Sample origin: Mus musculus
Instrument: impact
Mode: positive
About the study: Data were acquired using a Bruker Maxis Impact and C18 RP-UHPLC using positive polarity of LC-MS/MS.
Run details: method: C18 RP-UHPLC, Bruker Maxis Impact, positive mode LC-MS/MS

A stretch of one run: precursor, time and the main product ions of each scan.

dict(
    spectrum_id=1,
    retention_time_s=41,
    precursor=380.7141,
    productMz=[252.072, 162.078, 192.052, 234.061, 136.062, 188.057, 206.067, 173.092, 145.098, 148.062, 147.115, 102.055, 129.103, 253.072, 101.071, 201.086],
    abundance=[100, 27, 20, 17, 17, 15, 14, 5, 5, 3, 3, 3, 2, 2, 2, 2]
)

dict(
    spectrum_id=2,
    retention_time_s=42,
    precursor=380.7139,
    productMz=[252.072, 162.078, 192.052, 188.057, 234.061, 206.066, 136.061, 145.096, 253.074, 101.072, 130.086, 173.092, 147.114, 155.083, 100.075, 258.104, 329.149, 201.084, 240.096],
    abundance=[100, 26, 21, 19, 19, 14, 13, 6, 4, 4, 4, 3, 3, 2, 2, 2, 2, 2, 2]
)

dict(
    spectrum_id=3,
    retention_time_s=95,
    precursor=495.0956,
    productMz=[361.060, 245.033, 227.022, 343.048, 362.062, 209.012, 263.045, 246.037, 191.001, 203.022, 228.025, 197.012, 213.006, 363.065, 189.089, 267.109, 301.063, 493.283, 120.080],
    abundance=[100, 93, 39, 27, 25, 20, 13, 10, 10, 4, 4, 4, 3, 3, 3, 3, 3, 2, 2]
)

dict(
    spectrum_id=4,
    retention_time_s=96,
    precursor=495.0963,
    productMz=[245.032, 361.059, 227.022, 362.061, 209.012, 191.002, 343.048, 246.034, 228.025, 263.044, 493.286, 344.049],
    abundance=[100, 74, 44, 21, 20, 18, 16, 10, 8, 7, 6, 5]
)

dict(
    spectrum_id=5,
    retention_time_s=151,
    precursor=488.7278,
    productMz=[120.081, 255.145, 343.208, 175.118, 177.102, 458.237, 272.169, 288.082, 121.083, 191.118, 276.135, 129.066, 205.098, 344.208, 116.071, 173.054, 326.181, 140.079, 256.147, 244.091, 459.239, 231.059, 159.075, 359.116, 158.094, 115.086, 103.054, 141.102],
    abundance=[100, 26, 21, 13, 13, 12, 12, 9, 7, 6, 6, 5, 5, 5, 5, 4, 4, 4, 4, 4, 4, 3, 3, 3, 3, 3, 3, 3]
)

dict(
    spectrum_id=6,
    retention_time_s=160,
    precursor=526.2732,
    productMz=[173.128, 223.107, 487.287, 201.124, 319.198, 169.097, 270.145, 365.146, 136.075, 86.097, 218.148, 128.106, 174.132, 488.289, 252.132, 147.113, 251.102, 323.169, 212.102, 390.235, 130.085, 341.181, 141.102, 129.102, 266.113, 173.094, 283.139, 87.056],
    abundance=[100, 24, 22, 16, 13, 11, 11, 10, 9, 9, 8, 8, 8, 7, 6, 5, 5, 5, 5, 4, 4, 4, 4, 4, 4, 3, 3, 3]
)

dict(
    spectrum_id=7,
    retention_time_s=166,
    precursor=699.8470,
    productMz=[229.154, 699.847, 129.101, 230.157, 300.119, 70.066, 189.084, 230.113, 84.081, 634.811, 357.246, 183.148, 318.126, 358.252, 389.168, 242.186, 640.270, 110.073, 199.075, 367.132, 427.149, 252.110, 669.343, 272.094, 523.184, 541.789, 619.245, 595.263],
    abundance=[100, 44, 25, 22, 6, 6, 5, 5, 5, 4, 4, 4, 3, 3, 3, 3, 3, 3, 3, 3, 3, 3, 2, 2, 2, 2, 2, 2]
)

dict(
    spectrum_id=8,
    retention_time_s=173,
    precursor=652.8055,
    productMz=[129.102, 652.802, 344.128, 226.120, 544.212, 258.146, 213.086, 276.154, 147.111, 244.130, 415.166, 86.098, 84.081, 130.088, 102.053, 644.299, 387.169, 545.212, 516.217, 227.124, 389.236, 243.132, 184.106, 530.774, 215.139, 284.117, 240.130, 285.154],
    abundance=[100, 49, 21, 21, 19, 19, 17, 15, 14, 14, 13, 13, 12, 10, 10, 10, 8, 7, 7, 7, 6, 6, 6, 6, 6, 6, 5, 5]
)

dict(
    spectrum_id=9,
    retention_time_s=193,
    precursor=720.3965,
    productMz=[720.395, 226.118, 297.155, 396.224, 101.072, 325.189, 141.102, 169.098, 684.877, 175.119, 685.376, 198.124, 200.139, 566.293, 115.087, 368.226, 279.146, 317.192, 227.120, 483.253, 545.302, 685.879, 199.108, 446.233, 298.157, 548.286, 369.228, 658.391],
    abundance=[100, 97, 73, 46, 40, 36, 35, 35, 34, 22, 21, 20, 20, 18, 18, 17, 17, 13, 12, 11, 11, 11, 11, 10, 10, 10, 9, 8]
)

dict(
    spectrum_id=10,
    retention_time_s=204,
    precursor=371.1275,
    productMz=[166.086, 148.076, 228.032, 167.090, 149.081, 106.065, 200.038, 273.159],
    abundance=[100, 53, 11, 9, 6, 5, 5, 3]
)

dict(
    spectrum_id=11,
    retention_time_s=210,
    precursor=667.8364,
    productMz=[357.212, 358.198, 155.081, 226.117, 227.101, 213.158, 522.237, 132.100, 243.132, 199.106, 494.247, 186.086, 110.070, 203.136, 185.166, 459.243, 257.126, 481.202, 635.321, 195.088, 86.098, 127.086, 566.769, 567.270, 171.112, 266.126, 186.122, 538.224],
    abundance=[100, 95, 81, 55, 39, 27, 26, 25, 25, 24, 22, 22, 21, 18, 18, 18, 17, 17, 16, 15, 15, 14, 12, 12, 12, 11, 11, 11]
)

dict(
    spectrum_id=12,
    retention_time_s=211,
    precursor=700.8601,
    productMz=[229.154, 136.075, 249.159, 183.149, 576.161, 230.156, 585.265, 277.151, 478.198, 316.184, 303.169, 120.079, 70.067, 211.141, 567.287, 681.323, 479.198, 185.091, 341.164, 282.177, 448.715, 157.095, 243.113, 129.103, 374.206, 396.219, 159.089, 249.125],
    abundance=[100, 29, 24, 22, 18, 16, 14, 11, 11, 11, 9, 9, 9, 8, 8, 7, 7, 7, 7, 7, 6, 6, 6, 6, 6, 6, 6, 5]
)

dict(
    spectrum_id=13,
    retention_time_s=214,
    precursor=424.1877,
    productMz=[180.101, 124.074, 303.167, 181.104, 120.082, 304.166, 166.087],
    abundance=[100, 14, 12, 10, 3, 2, 2]
)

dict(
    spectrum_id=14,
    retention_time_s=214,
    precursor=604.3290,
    productMz=[229.153, 247.143, 219.146, 279.131, 120.080, 230.157, 209.088, 340.185, 181.094, 86.097, 220.149, 215.139, 136.073, 187.143, 201.123, 132.100, 217.137, 277.113, 172.115, 491.260, 358.196, 376.190, 256.145, 303.168, 213.084, 183.144, 159.112, 141.100],
    abundance=[100, 35, 34, 25, 24, 19, 13, 11, 11, 10, 9, 8, 7, 7, 7, 7, 7, 6, 6, 6, 5, 5, 5, 5, 4, 4, 4, 4]
)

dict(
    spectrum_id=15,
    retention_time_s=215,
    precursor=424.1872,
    productMz=[180.100, 303.167, 124.074, 181.103, 304.171],
    abundance=[100, 14, 13, 11, 3]
)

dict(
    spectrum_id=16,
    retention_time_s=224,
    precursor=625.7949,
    productMz=[623.020, 622.016, 624.022, 539.995, 541.000, 558.008, 393.965, 477.980, 478.985, 475.984, 455.975, 246.120, 413.969, 559.012],
    abundance=[100, 53, 14, 10, 9, 4, 4, 4, 3, 3, 2, 2, 2, 2]
)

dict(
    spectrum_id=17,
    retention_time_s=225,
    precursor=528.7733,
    productMz=[284.118, 186.119, 155.079, 126.020, 397.201, 335.230, 208.059, 460.243, 132.099, 256.125, 127.085, 219.129, 141.100, 369.210, 169.096, 215.136, 351.227, 177.016, 353.243, 478.253, 271.054, 159.116, 333.214, 120.079, 293.221, 203.077, 211.143, 270.194],
    abundance=[100, 70, 47, 41, 33, 31, 29, 24, 24, 23, 18, 18, 18, 17, 17, 16, 16, 15, 14, 13, 13, 13, 12, 12, 12, 11, 11, 11]
)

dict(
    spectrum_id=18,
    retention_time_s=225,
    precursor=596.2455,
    productMz=[462.258, 337.246, 126.020, 463.261, 227.140, 319.236, 208.060, 478.251, 199.145, 227.174, 335.229, 460.246, 213.159, 338.251, 209.128, 159.112, 211.144, 353.239, 185.127, 229.153, 560.226, 479.255, 435.213, 352.150, 145.099, 157.096, 336.234, 248.089],
    abundance=[100, 79, 60, 38, 37, 32, 30, 29, 23, 20, 19, 17, 16, 16, 14, 13, 11, 11, 11, 10, 10, 9, 9, 9, 8, 8, 8, 8]
)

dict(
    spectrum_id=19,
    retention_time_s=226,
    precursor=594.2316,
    productMz=[478.254, 335.231, 460.244, 479.257, 353.241, 208.060, 126.020, 461.247, 336.235, 227.138, 317.222, 253.155, 480.254, 462.257, 352.152, 199.145, 354.243, 378.165, 229.152, 337.246, 496.266, 318.226, 209.129, 225.159, 235.144, 145.098, 254.161, 159.113],
    abundance=[100, 81, 68, 35, 29, 28, 26, 24, 20, 19, 12, 10, 9, 8, 8, 6, 6, 6, 6, 5, 5, 5, 4, 4, 4, 3, 3, 3]
)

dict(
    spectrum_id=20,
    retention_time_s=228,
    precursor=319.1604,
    productMz=[148.073, 166.084, 194.078, 134.058, 176.068, 149.078, 135.065, 106.064, 195.080, 167.086, 259.140, 124.074, 132.079, 273.154, 136.071, 231.148, 150.088, 177.076, 120.081, 138.088, 108.079],
    abundance=[100, 68, 66, 23, 19, 16, 13, 8, 6, 5, 4, 4, 4, 4, 4, 3, 3, 3, 2, 2, 2]
)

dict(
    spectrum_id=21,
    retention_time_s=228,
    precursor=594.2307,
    productMz=[478.254, 335.232, 460.245, 461.249, 208.061, 126.020, 479.258, 317.221, 227.138, 353.244, 572.251, 590.259, 336.234, 120.079, 173.127, 480.263, 253.156, 462.256, 318.226, 337.244, 352.152, 199.145, 211.142, 591.267, 303.171, 86.095, 554.241, 228.136],
    abundance=[100, 90, 71, 33, 33, 31, 27, 23, 22, 22, 21, 19, 18, 15, 14, 14, 14, 13, 11, 11, 10, 10, 10, 9, 9, 9, 8, 8]
)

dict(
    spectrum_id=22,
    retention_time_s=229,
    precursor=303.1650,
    productMz=[180.099, 124.074, 181.102, 138.089, 120.078, 121.084, 96.079, 136.110, 134.095, 179.093, 162.088, 125.073, 148.073],
    abundance=[100, 30, 14, 13, 10, 7, 4, 4, 4, 3, 3, 2, 2]
)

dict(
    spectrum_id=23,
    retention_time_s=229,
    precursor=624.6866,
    productMz=[622.019, 623.023, 539.997, 477.983, 558.009, 475.987, 393.964],
    abundance=[100, 16, 11, 5, 4, 3, 2]
)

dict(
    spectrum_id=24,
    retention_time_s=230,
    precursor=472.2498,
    productMz=[347.168, 182.089, 472.250, 168.074, 345.171, 348.170, 469.241, 344.165, 329.156, 469.747, 180.101, 470.250, 120.079, 286.159, 301.160, 346.170, 166.084, 177.102, 285.161, 86.096, 105.070, 169.077, 124.084, 183.087, 143.115],
    abundance=[100, 32, 32, 24, 22, 22, 16, 12, 8, 8, 7, 6, 6, 4, 4, 4, 4, 4, 4, 4, 3, 3, 3, 3, 3]
)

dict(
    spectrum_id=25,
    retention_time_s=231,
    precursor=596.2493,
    productMz=[462.263, 337.249, 463.266, 126.020, 319.238, 208.061, 227.140, 338.252, 464.264, 480.273, 213.161, 209.130, 199.147, 227.177, 241.194, 159.115, 320.243, 352.155, 211.145, 295.239, 481.278, 185.130, 295.204, 229.155, 309.253, 228.142, 572.250, 354.168],
    abundance=[100, 49, 31, 16, 16, 13, 13, 12, 9, 9, 6, 6, 6, 5, 5, 4, 4, 3, 3, 3, 3, 3, 3, 2, 2, 2, 2, 2]
)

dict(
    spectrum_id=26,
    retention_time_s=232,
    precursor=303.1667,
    productMz=[180.100, 124.074, 138.090, 120.080, 121.087, 181.102, 257.126, 229.130, 134.094, 125.079, 228.088, 136.111, 135.101],
    abundance=[100, 36, 15, 12, 11, 9, 9, 4, 4, 3, 2, 2, 2]
)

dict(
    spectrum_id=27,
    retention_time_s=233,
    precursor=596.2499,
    productMz=[462.262, 337.249, 463.266, 126.020, 319.239, 227.140, 338.251, 208.061, 464.263, 480.272, 199.145, 213.161, 209.129, 227.176, 241.192, 320.241, 159.114, 352.154, 225.162, 481.275, 185.131, 211.145, 354.169, 295.238, 229.156, 368.186, 228.143],
    abundance=[100, 49, 32, 16, 15, 14, 13, 13, 8, 7, 6, 6, 5, 5, 5, 5, 4, 3, 3, 2, 2, 2, 2, 2, 2, 2, 2]
)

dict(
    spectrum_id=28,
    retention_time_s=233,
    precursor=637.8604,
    productMz=[227.173, 199.178, 536.231, 537.232, 326.239, 86.095, 538.229, 136.074, 171.148, 228.175, 344.180, 542.246, 213.158, 284.134, 344.680, 175.118, 327.244, 185.163, 319.164, 200.180, 425.308, 256.140, 199.143, 385.180, 522.243, 590.292, 166.086, 387.190],
    abundance=[100, 81, 50, 46, 27, 24, 20, 19, 18, 16, 15, 12, 12, 11, 11, 11, 11, 10, 10, 10, 8, 8, 8, 7, 7, 7, 7, 7]
)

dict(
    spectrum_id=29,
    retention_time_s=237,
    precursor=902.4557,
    productMz=[357.210, 226.116, 286.137, 358.213, 155.080, 470.258, 442.224, 836.909, 470.293, 171.112, 541.292, 371.189, 667.814, 837.411, 258.104, 668.317, 260.159, 198.123, 329.180, 203.137, 343.194, 399.219, 359.210, 442.263, 300.148, 143.118, 724.852, 801.393],
    abundance=[100, 24, 19, 19, 15, 8, 6, 6, 5, 5, 5, 5, 5, 4, 4, 4, 4, 4, 4, 4, 4, 3, 3, 3, 3, 3, 3, 3]
)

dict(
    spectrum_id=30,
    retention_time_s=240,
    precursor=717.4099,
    productMz=[229.152, 213.158, 185.163, 489.267, 360.224, 277.116, 120.080, 230.156, 717.409, 132.100, 461.270, 490.268, 249.121, 340.185, 214.162, 358.195, 361.226, 209.091, 376.185, 186.166, 315.206, 505.261, 247.142, 487.251, 374.169, 86.096, 278.119, 219.147],
    abundance=[100, 50, 30, 27, 24, 20, 17, 15, 10, 9, 9, 8, 7, 7, 6, 6, 6, 5, 4, 4, 4, 4, 4, 3, 3, 3, 3, 2]
)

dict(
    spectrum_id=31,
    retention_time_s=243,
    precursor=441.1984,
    productMz=[177.053, 145.026, 265.151, 178.055, 149.059, 165.088, 117.032, 120.079, 439.282, 151.114, 248.133, 143.083, 438.283],
    abundance=[100, 50, 15, 14, 8, 6, 4, 4, 3, 3, 3, 3, 3]
)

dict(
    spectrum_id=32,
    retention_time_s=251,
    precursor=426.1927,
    productMz=[165.090, 203.105, 189.091, 283.167, 301.182, 166.092, 205.118, 199.111, 273.181, 204.107, 149.095, 126.022, 137.097, 251.178, 217.123, 131.087, 245.149, 208.060, 151.074, 177.089, 125.089, 121.102, 215.102, 119.084, 213.122, 302.181, 109.101, 190.100],
    abundance=[100, 39, 13, 12, 11, 8, 8, 7, 6, 6, 6, 6, 6, 6, 5, 4, 4, 3, 3, 3, 3, 3, 3, 3, 3, 3, 3, 3]
)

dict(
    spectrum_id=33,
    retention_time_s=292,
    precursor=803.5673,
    productMz=[341.248, 359.258, 342.251, 360.262, 355.263, 373.274, 323.237, 377.268, 412.307, 343.255, 356.266, 374.276],
    abundance=[100, 48, 25, 12, 9, 8, 6, 5, 5, 3, 3, 2]
)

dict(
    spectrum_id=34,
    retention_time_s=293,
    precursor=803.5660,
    productMz=[341.248, 359.257, 342.250, 360.260, 323.234, 389.268, 353.246, 377.268, 335.240, 355.265, 343.254, 395.204, 373.266, 412.309, 409.217, 357.285, 295.240, 374.280, 371.252, 233.154],
    abundance=[100, 54, 26, 12, 7, 7, 6, 5, 4, 4, 4, 4, 3, 3, 3, 3, 3, 3, 2, 2]
)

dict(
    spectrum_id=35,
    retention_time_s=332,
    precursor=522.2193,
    productMz=[390.164, 519.364, 501.356, 372.150, 522.221, 520.368, 502.359, 447.244, 165.092, 391.171, 373.148, 135.078, 392.164, 105.070],
    abundance=[100, 41, 41, 40, 23, 20, 17, 15, 11, 9, 8, 6, 6, 5]
)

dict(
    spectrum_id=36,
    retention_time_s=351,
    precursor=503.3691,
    productMz=[503.371, 501.354, 500.339, 315.190, 501.289],
    abundance=[100, 44, 16, 6, 3]
)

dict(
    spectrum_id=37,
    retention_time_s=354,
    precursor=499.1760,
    productMz=[191.033, 285.075, 311.092, 209.045, 405.133, 179.035, 192.037, 312.093, 286.080, 497.325, 149.097, 299.094, 406.138, 497.291, 407.138, 107.050, 177.090, 287.080, 337.277, 187.027],
    abundance=[100, 38, 26, 17, 14, 14, 10, 9, 8, 8, 7, 7, 6, 4, 4, 4, 3, 3, 3, 2]
)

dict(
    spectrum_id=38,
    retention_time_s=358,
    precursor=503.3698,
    productMz=[501.356, 503.369, 449.254, 415.283, 299.262, 431.244, 123.117, 485.360, 419.215, 357.284, 147.115],
    abundance=[100, 40, 8, 8, 7, 7, 7, 7, 6, 6, 5]
)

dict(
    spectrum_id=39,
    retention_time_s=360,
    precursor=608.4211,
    productMz=[357.279, 449.257, 358.283, 467.268, 431.247, 450.260, 432.252, 468.272, 413.237, 247.170, 339.267, 412.276, 215.180, 359.284, 451.261, 275.201, 403.271, 161.133, 221.152, 394.264, 195.139, 135.118, 147.117, 149.133, 403.772, 261.183],
    abundance=[100, 53, 27, 23, 22, 16, 6, 6, 5, 4, 4, 4, 3, 3, 3, 3, 3, 3, 3, 3, 3, 3, 3, 3, 2, 2]
)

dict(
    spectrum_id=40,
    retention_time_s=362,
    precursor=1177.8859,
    productMz=[357.279, 358.283, 375.290, 785.594, 786.597, 339.268, 376.293, 359.285, 767.582],
    abundance=[100, 25, 16, 11, 6, 5, 4, 3, 2]
)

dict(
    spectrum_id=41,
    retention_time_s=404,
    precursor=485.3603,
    productMz=[485.360, 419.181, 313.273, 437.190, 401.167, 420.182, 314.286, 383.160, 483.338, 482.297, 277.225, 337.200],
    abundance=[100, 17, 14, 10, 10, 6, 5, 5, 5, 4, 4, 4]
)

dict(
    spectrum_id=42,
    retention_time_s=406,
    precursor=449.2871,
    productMz=[449.287, 137.058, 353.202, 149.096, 135.078, 191.106, 175.113, 335.191],
    abundance=[100, 11, 6, 5, 3, 3, 3, 3]
)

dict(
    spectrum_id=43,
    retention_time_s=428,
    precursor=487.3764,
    productMz=[487.374, 485.357, 484.340, 357.231, 339.228, 135.118],
    abundance=[100, 11, 6, 5, 5, 5]
)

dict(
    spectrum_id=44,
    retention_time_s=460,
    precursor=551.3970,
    productMz=[374.258, 337.205, 374.760, 206.125, 197.119, 149.012, 319.194, 243.143, 338.209, 355.214, 131.002, 375.261, 263.237, 167.021, 393.230, 337.275, 95.086, 320.199, 339.211, 133.101, 394.232, 245.228, 338.278, 161.131, 375.763, 223.048, 135.117, 147.118],
    abundance=[100, 69, 45, 32, 31, 19, 18, 17, 17, 11, 11, 11, 9, 8, 8, 6, 4, 3, 3, 3, 3, 3, 2, 2, 2, 2, 2, 2]
)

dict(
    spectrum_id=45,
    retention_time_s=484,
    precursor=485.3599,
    productMz=[485.359, 321.277, 322.280, 483.348, 186.065, 323.277],
    abundance=[100, 59, 11, 5, 4, 1]
)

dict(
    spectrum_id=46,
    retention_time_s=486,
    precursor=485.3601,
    productMz=[485.360, 321.279, 322.282, 483.379, 483.334, 451.298, 337.202],
    abundance=[100, 29, 10, 7, 6, 5, 5]
)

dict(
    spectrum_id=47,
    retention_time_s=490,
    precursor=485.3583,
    productMz=[485.359, 321.277, 187.037, 483.378, 483.342, 322.277, 319.260, 205.050, 188.042],
    abundance=[100, 64, 54, 25, 12, 10, 6, 4, 3]
)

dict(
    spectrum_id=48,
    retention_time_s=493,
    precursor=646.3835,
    productMz=[325.216, 217.122, 261.148, 161.059, 326.221, 218.127, 175.113, 262.152, 367.229, 177.093, 205.085, 327.223, 269.154, 391.229, 162.061],
    abundance=[100, 94, 57, 23, 21, 15, 12, 8, 7, 5, 4, 4, 4, 3, 3]
)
